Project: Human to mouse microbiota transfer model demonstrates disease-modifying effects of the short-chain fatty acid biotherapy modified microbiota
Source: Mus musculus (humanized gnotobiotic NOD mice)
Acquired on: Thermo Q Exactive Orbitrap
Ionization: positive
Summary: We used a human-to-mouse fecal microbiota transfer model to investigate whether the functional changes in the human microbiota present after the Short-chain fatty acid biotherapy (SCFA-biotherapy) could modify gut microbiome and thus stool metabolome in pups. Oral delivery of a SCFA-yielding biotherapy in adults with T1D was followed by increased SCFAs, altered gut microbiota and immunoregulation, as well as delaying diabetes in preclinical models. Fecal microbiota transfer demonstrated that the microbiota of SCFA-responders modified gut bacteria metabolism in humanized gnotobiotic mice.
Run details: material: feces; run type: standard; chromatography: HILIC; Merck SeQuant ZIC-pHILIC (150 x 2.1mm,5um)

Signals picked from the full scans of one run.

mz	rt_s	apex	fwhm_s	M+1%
203.107	1445	1.2e5	13	-
152.120	1446	3.7e5	92	-
263.911	1446	2.2e5	390	-
280.098	1446	1.4e5	29	-
212.016	1446	1.3e5	19	-
166.108	1446	1.0e5	8	-
255.070	1447	9.1e5	42	-
281.094	1447	5.0e5	42	-
152.094	1447	3.9e5	130	-
358.075	1447	2.5e5	37	-
115.039	1447	2.1e5	38	-
252.145	1447	1.3e5	86	-
121.056	1447	1.2e5	7	-
255.210	1448	1.5e5	15	-
123.092	1448	9.2e4	22	-
152.097	1449	3.0e5	83	-
91.054	1449	1.2e5	9	-
198.906	1450	1.3e5	26	-
227.164	1450	1.1e5	34	-
212.062	1452	3.9e5	9	-
212.136	1452	2.5e5	18	-
152.131	1452	2.1e5	10	-
227.188	1452	9.4e4	69	-
255.142	1455	4.0e5	19	-
143.011	1455	9.8e4	36	-
256.976	1455	9.2e4	28	-
212.179	1456	1.4e5	19	-
171.960	1457	2.4e5	264	-
212.068	1458	2.9e5	23	-
344.956	1458	1.1e5	39	-
141.051	1459	1.5e5	15	-
235.118	1459	1.0e5	61	-
455.350	1459	9.2e4	25	-
123.052	1460	4.3e5	11	-
212.174	1460	1.1e5	7	-
152.090	1462	2.3e5	24	-
255.201	1462	1.2e5	4	-
413.791	1463	1.3e5	11	-
338.836	1464	1.1e5	19	-
212.129	1465	3.9e5	22	-
152.128	1465	3.0e5	23	-
152.085	1465	2.4e5	9	-
154.114	1465	2.2e5	93	-
254.992	1465	1.0e5	8	-
255.052	1466	2.3e5	8	-
103.054	1466	1.7e5	99	-
152.058	1466	1.1e5	21	-
123.067	1467	1.4e5	10	-
212.016	1467	1.3e5	14	-
574.752	1467	9.4e4	6	-
212.056	1468	3.0e5	8	-
88.076	1468	1.5e5	9	-
270.083	1469	9.3e4	16	-
152.158	1472	9.4e4	14	-
212.179	1473	1.3e5	10	-
470.783	1474	1.3e5	9	-
152.056	1474	9.1e4	26	-
212.140	1475	9.5e4	8	-
274.933	1475	9.5e4	23	-
121.050	1478	1.1e5	21	-
212.062	1478	4.2e5	7	-
152.086	1478	3.0e5	6	-
121.055	1478	1.0e5	11	-
212.010	1479	1.1e5	14	-
349.766	1480	1.3e5	11	-
102.034	1482	5.6e5	5	-
122.547	1482	2.6e5	5	-
90.526	1482	2.3e5	8	-
152.090	1483	1.8e5	5	-
255.141	1483	9.6e4	9	-
153.105	1484	1.9e5	101	-
88.076	1485	1.4e5	10	-
152.156	1485	1.1e5	42	-
212.061	1486	4.4e5	5	-
255.049	1486	1.1e5	7	-
152.133	1487	1.1e5	12	-
250.189	1487	1.0e5	64	-
212.056	1488	2.4e5	11	-
363.195	1488	1.7e5	118	-
212.139	1488	1.6e5	9	-
212.015	1488	1.4e5	13	-
212.129	1489	3.4e5	10	-
152.128	1489	2.3e5	17	-
152.091	1491	1.8e5	20	-
212.177	1491	1.4e5	41	-
152.082	1495	9.2e4	25	-
212.019	1498	1.1e5	26	-
88.076	1499	1.4e5	7	-
88.076	1505	1.6e5	18	-
212.112	1506	4.3e5	25	-
212.061	1510	3.8e5	8	-
152.087	1510	2.0e5	7	-
212.010	1511	1.1e5	14	-
121.056	1511	9.4e4	12	-
212.135	1515	3.0e5	13	-
256.166	1518	1.9e5	125	-
100.112	1522	1.2e5	13	-
212.138	1523	1.5e5	6	-
212.056	1525	2.6e5	8	-
100.112	1526	1.5e5	74	-
88.076	1527	1.9e5	17	-
212.014	1527	1.5e5	21	-
125.987	1535	1.1e5	125	-
212.056	1537	3.4e5	10	-
152.084	1537	1.4e5	15	-
212.123	1540	3.5e5	19	-
212.068	1541	4.0e5	50	-
152.128	1541	2.3e5	5	-
212.129	1543	5.0e5	13	-
104.071	1546	7.3e5	48	-
89.071	1546	2.8e5	25	-
212.177	1546	1.6e5	8	-
152.087	1546	1.4e5	16	-
152.124	1546	1.2e5	9	-
88.076	1550	1.9e5	33	-
212.051	1550	1.5e5	8	-
89.071	1552	2.3e5	7	-
212.181	1552	1.2e5	22	-
251.055	1553	1.8e5	170	-
212.112	1555	4.6e5	11	-
212.054	1556	2.6e5	5	-
130.933	1559	6.0e5	240	-
212.172	1559	1.2e5	30	-
116.002	1560	4.2e5	332	-
281.922	1560	2.4e5	195	-
212.015	1560	1.5e5	23	-
212.057	1561	3.9e5	13	-
222.884	1562	1.2e5	15	-
490.798	1562	1.1e5	11	-
212.129	1565	4.7e5	18	-
152.128	1565	1.9e5	16	-
321.940	1566	1.6e5	110	-
98.995	1566	1.4e5	114	-
152.083	1566	1.3e5	10	-
277.950	1568	1.1e5	55	-
280.887	1574	1.9e5	232	-
318.843	1574	9.6e4	29	-
212.061	1576	6.3e5	24	-
212.112	1576	3.8e5	14	-
152.086	1576	2.2e5	8	-
362.824	1576	1.8e5	153	-
307.213	1576	1.2e5	41	-
215.950	1576	1.2e5	148	-
303.929	1579	1.7e5	138	-
428.796	1580	1.6e5	119	-
212.181	1580	1.2e5	14	-
170.926	1581	2.2e5	205	-
204.901	1581	1.1e5	37	-
212.016	1583	1.6e5	11	-
212.051	1584	1.4e5	9	-
324.877	1584	1.3e5	97	-
159.118	1584	9.2e4	18	-
259.940	1586	1.6e5	143	-
446.807	1586	1.0e5	38	-
212.176	1587	1.3e5	7	-
212.172	1591	9.7e4	7	-
212.140	1592	1.2e5	25	-
236.898	1593	5.6e5	384	-
96.957	1595	8.3e5	450	-
212.181	1595	1.2e5	11	-
240.894	1595	1.0e5	80	-
212.135	1596	3.9e5	5	-
540.778	1596	1.0e5	44	-
212.011	1597	1.4e5	18	-
212.016	1598	1.5e5	11	-
212.112	1599	4.0e5	4	-
212.174	1599	1.5e5	6	-
252.048	1600	2.6e5	171	-
256.059	1600	1.1e5	48	-
471.354	1601	1.3e5	62	-
490.797	1601	1.1e5	57	-
90.526	1602	2.5e5	4	-
95.061	1602	2.1e5	56	-
102.034	1602	1.9e5	6	-
111.039	1602	1.6e5	9	-
212.129	1604	5.2e5	21	-
212.056	1604	3.5e5	5	-
302.869	1605	4.9e5	393	-
381.831	1606	1.2e5	23	-
384.839	1607	1.1e5	29	-
212.021	1607	9.5e4	8	-
212.051	1608	9.9e4	10	-
113.090	1611	2.7e5	54	-
212.056	1612	3.5e5	5	-
212.062	1615	4.0e5	13	-
212.134	1615	3.3e5	17	-
346.859	1615	1.5e5	44	-
212.181	1615	1.3e5	7	-
152.087	1615	1.1e5	12	-
212.033	1615	9.2e4	24	-
320.880	1617	1.3e5	131	-
352.876	1617	1.3e5	12	-
401.827	1617	1.0e5	13	-
212.112	1618	4.1e5	16	-
412.830	1619	1.4e5	43	-
342.862	1619	1.3e5	87	-
148.040	1622	1.4e5	38	-
220.888	1623	1.6e5	6	-
140.997	1624	7.7e5	137	-
193.095	1624	5.4e5	6	-
310.076	1624	2.8e5	10	-
182.024	1624	2.7e5	194	-
159.008	1624	2.7e5	107	-
99.971	1624	2.5e5	97	-
209.069	1624	2.4e5	19	-
290.089	1624	2.4e5	12	-
222.122	1624	2.0e5	13	-
208.991	1625	6.5e5	9	-
299.162	1625	5.2e5	8	22
162.100	1625	3.3e5	10	-
261.122	1625	2.2e5	12	-
146.073	1625	9.7e4	7	-
212.929	1626	2.4e5	9	-
197.954	1626	1.9e5	9	-
198.952	1626	1.7e5	8	-
333.167	1626	9.1e4	7	-
139.051	1627	4.8e5	11	-
137.060	1627	4.6e5	10	-
295.191	1627	3.7e5	9	-
244.191	1627	3.5e5	9	-
168.069	1627	2.0e5	146	-
311.186	1627	1.9e5	11	-
121.040	1627	1.0e5	11	-
117.981	1627	9.7e4	36	-
123.044	1628	8.5e5	11	10
226.181	1628	4.7e5	13	-
179.107	1628	4.0e5	176	-
126.103	1628	3.9e5	8	-
168.999	1628	2.7e5	9	-
281.128	1628	1.8e5	10	-
212.173	1628	1.6e5	6	-
116.082	1628	1.3e5	8	-
328.212	1628	1.3e5	9	-
125.108	1628	1.0e5	14	-
290.906	1629	3.4e5	10	-
145.134	1629	2.1e5	14	-
124.087	1629	1.8e5	11	-
262.144	1629	1.4e5	12	-
246.207	1629	1.3e5	10	-
143.118	1629	1.2e5	7	-
332.186	1629	1.0e5	9	-
348.218	1629	9.7e4	8	-
103.087	1630	6.5e5	9	-
101.071	1630	4.6e5	11	-
116.071	1630	4.0e5	42	-
85.076	1630	3.0e5	8	-
167.034	1630	2.9e5	9	-
136.022	1630	2.6e5	18	-
191.999	1630	2.4e5	6	-
352.909	1630	2.4e5	9	-
273.076	1630	2.3e5	7	-
140.082	1630	2.2e5	12	-
87.092	1630	1.8e5	7	-
142.098	1630	1.7e5	8	-
114.066	1630	1.6e5	8	-
269.212	1630	1.6e5	12	-
326.233	1630	1.5e5	7	-
294.182	1630	1.5e5	6	-
186.124	1630	1.3e5	44	-
98.071	1630	1.3e5	12	-
177.092	1630	1.2e5	31	-
204.036	1630	1.2e5	8	-
236.165	1630	1.2e5	10	-
196.134	1630	1.0e5	32	-
213.185	1630	9.4e4	8	-
269.977	1631	6.2e5	7	-
182.082	1631	2.4e5	7	-
128.119	1631	2.1e5	8	-
132.102	1631	1.9e5	7	-
275.932	1631	1.7e5	10	-
315.981	1631	1.5e5	5	-
276.929	1631	1.4e5	9	-
265.180	1631	1.0e5	8	-
117.102	1631	9.9e4	6	-
474.894	1631	9.7e4	7	-
308.903	1631	9.5e4	5	-
318.939	1632	4.3e5	11	-
391.961	1632	4.2e5	8	-
396.917	1632	2.9e5	9	-
115.087	1632	2.3e5	9	-
312.987	1632	2.2e5	10	-
486.021	1632	2.0e5	6	-
107.967	1632	2.0e5	12	-
295.973	1632	1.5e5	7	-
236.007	1632	1.2e5	5	-
128.082	1632	1.2e5	8	-
297.243	1632	1.1e5	8	-
129.066	1632	1.1e5	10	-
147.113	1632	9.7e4	12	-
313.984	1633	9.9e5	8	-
314.984	1633	2.2e5	5	-
212.019	1633	1.6e5	7	-
350.268	1633	1.5e5	10	-
168.124	1633	1.2e5	8	-
346.982	1633	1.2e5	5	-
154.098	1633	9.9e4	8	-
141.103	1633	9.1e4	11	-
233.968	1634	1.8e5	7	-
195.089	1634	1.2e5	8	-
225.149	1634	1.1e5	9	-
89.071	1634	3.5e5	86	-
124.097	1634	2.0e5	11	-
166.144	1634	1.4e5	6	-
135.117	1634	1.4e5	8	-
126.055	1634	1.3e5	7	-
252.145	1634	1.1e5	9	-
157.123	1634	1.0e5	8	-
251.200	1634	9.9e4	9	-
145.097	1635	2.2e5	8	-
400.888	1635	2.0e5	7	-
118.065	1635	2.0e5	6	-
167.107	1635	1.8e5	7	-
452.357	1635	1.6e5	4	-
211.170	1635	1.6e5	11	-
141.066	1635	1.4e5	27	-
168.102	1635	1.3e5	10	-
125.096	1635	1.3e5	7	-
154.087	1635	1.3e5	10	-
195.066	1635	1.1e5	21	-
276.161	1636	7.2e5	8	16
272.233	1636	1.8e5	7	-
230.175	1636	1.4e5	15	-
194.085	1637	8.8e5	28	-
212.112	1637	5.2e5	16	-
144.102	1637	2.7e5	6	-
223.153	1637	2.0e5	7	-
160.097	1637	1.8e5	12	-
271.227	1638	5.4e5	13	-
195.102	1638	5.2e5	231	-
196.170	1638	2.4e5	8	-
173.129	1638	2.3e5	12	-
141.091	1638	2.1e5	7	-
308.280	1638	1.7e5	7	-
268.191	1639	3.2e5	83	-
128.107	1639	2.7e5	9	-
142.087	1639	2.5e5	8	-
233.190	1639	1.7e5	8	-
143.107	1639	1.5e5	14	-
349.767	1640	6.2e5	21	-
183.102	1640	2.0e5	7	-
174.001	1640	1.9e5	14	-
131.118	1641	8.1e5	32	-
114.055	1641	1.8e5	10	-
371.327	1642	4.1e5	6	-
129.128	1642	3.9e5	12	-
178.058	1642	3.3e5	10	-
430.888	1643	8.4e5	9	-
279.216	1643	7.5e5	16	-
462.851	1643	7.1e5	18	-
116.107	1643	6.8e5	34	-
447.916	1643	6.3e5	20	-
111.117	1643	6.2e5	15	-
159.158	1643	6.1e5	21	-
224.101	1643	5.4e5	17	-
191.165	1643	5.1e5	6	-
449.913	1643	4.1e5	11	-
453.450	1644	9.0e5	6	-
253.180	1644	7.8e5	27	-
183.175	1644	6.4e5	21	-
255.208	1644	5.5e5	12	-
201.186	1644	5.4e5	21	-
244.228	1644	4.6e5	23	-
222.113	1644	4.4e5	9	-
144.102	1644	3.6e5	6	-
243.170	1644	3.6e5	7	-
177.128	1645	6.5e5	62	-
432.887	1645	5.1e5	13	-
327.228	1645	3.8e5	8	-
127.087	1645	3.2e5	23	-
166.087	1646	8.3e5	29	-
224.165	1646	8.2e5	19	-
339.755	1646	7.0e5	7	-
347.250	1646	6.2e5	5	-
242.176	1646	6.1e5	17	-
143.040	1646	6.1e5	25	-
356.255	1646	5.8e5	9	-
399.251	1646	5.6e5	7	-
391.284	1646	4.8e5	16	-
117.070	1646	4.7e5	10	-
197.154	1646	3.1e5	12	-
327.009	1647	8.4e5	17	-
214.181	1647	7.7e5	27	-
156.113	1647	6.9e5	19	-
128.071	1647	4.1e5	28	-
280.264	1647	4.0e5	11	-
109.101	1647	3.2e5	14	-
113.335	1647	8.5e5	23	-
453.259	1647	8.3e5	7	-
142.123	1647	7.8e5	21	-
202.217	1647	7.7e5	16	-
224.186	1647	5.6e5	32	-
100.076	1647	5.2e5	25	-
344.158	1647	5.1e5	19	-
158.118	1647	3.2e5	12	-
235.170	1648	6.3e5	19	-
337.198	1648	5.7e5	32	-
130.123	1648	5.7e5	24	-
152.128	1648	5.3e5	6	-
156.139	1648	5.1e5	40	-
299.259	1648	5.0e5	41	-
